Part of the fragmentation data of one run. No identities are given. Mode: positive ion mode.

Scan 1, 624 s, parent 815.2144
30-100%: 299.061 355.071 356.070
10-30%: 147.066 149.046 167.056 221.086 225.043 239.096 281.051 285.012 357.067 359.032 415.041

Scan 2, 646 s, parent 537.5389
30-100%: 282.281 408.789
10-30%: 266.998 281.293 283.283 299.305 318.792 336.804 354.809 355.067 363.785 381.798 426.797 453.786

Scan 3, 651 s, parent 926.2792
30-100%: 355.071 356.073 371.102 429.087
10-30%: 223.064 285.009 299.063 341.019 357.063 359.030 372.103 373.096 430.090 445.118

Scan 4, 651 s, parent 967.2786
30-100%: 355.071 356.071 359.029 371.101 429.088
10-30%: 221.082 223.066 239.095 285.010 299.062 372.103 430.088 431.086 445.121

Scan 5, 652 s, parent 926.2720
30-100%: 299.061 355.070 371.101 429.087
10-30%: 223.064 281.052 285.010 356.069 357.069 359.030 430.088 445.119
0-10%: 341.020 373.100

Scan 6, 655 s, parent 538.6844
30-100%: 282.279
10-30%: 281.294 283.281 285.013 299.304 318.794 336.801 355.072 363.792 381.801 426.799 453.788 471.791
0-10%: 489.809

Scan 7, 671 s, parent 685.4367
30-100%: 685.436
0-10%: 190.903

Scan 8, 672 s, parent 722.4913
30-100%: 495.266 551.328 552.334 607.391 663.452 664.457 685.436
10-30%: 439.206 496.272 553.338 608.395 686.438
0-10%: 609.400 665.459

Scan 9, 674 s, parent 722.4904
30-100%: 495.267 551.330 552.332 607.393 608.394 663.452 664.457 685.437
10-30%: 439.207 496.272 686.440
0-10%: 553.339 609.396 665.460

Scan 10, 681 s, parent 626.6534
30-100%: 623.033 624.031
10-30%: 355.070 541.011
0-10%: 190.903 223.061 393.972 394.977 477.000 478.989 540.001 542.016 559.018 625.035

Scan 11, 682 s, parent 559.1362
30-100%: 559.516
0-10%: 559.129 559.380

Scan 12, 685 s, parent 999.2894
30-100%: 355.071 371.102
10-30%: 281.051 285.014 299.064 356.068 357.074 359.028 372.101 429.086 430.088 431.087 445.122 447.124

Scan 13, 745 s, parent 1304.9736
30-100%: 701.961 703.960
10-30%: 683.946 702.966 711.957 1304.975
0-10%: 622.031 684.973 685.950 704.972 705.975 712.962 713.944

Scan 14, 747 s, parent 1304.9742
30-100%: 701.960 703.958
10-30%: 683.952 702.963 711.953 713.946 1304.972
0-10%: 622.022 681.961 685.935 704.954

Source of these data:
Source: Acinonyx jubatus
MS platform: maXis
Study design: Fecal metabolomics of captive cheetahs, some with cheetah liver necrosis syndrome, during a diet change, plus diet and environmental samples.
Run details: material: feces; treatment: Special Beef diet; health: healthy
Data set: SEED - Cheetah diet / liver necrosis study
Keywords: cheetah, liver, diet, food, fecal
Accession: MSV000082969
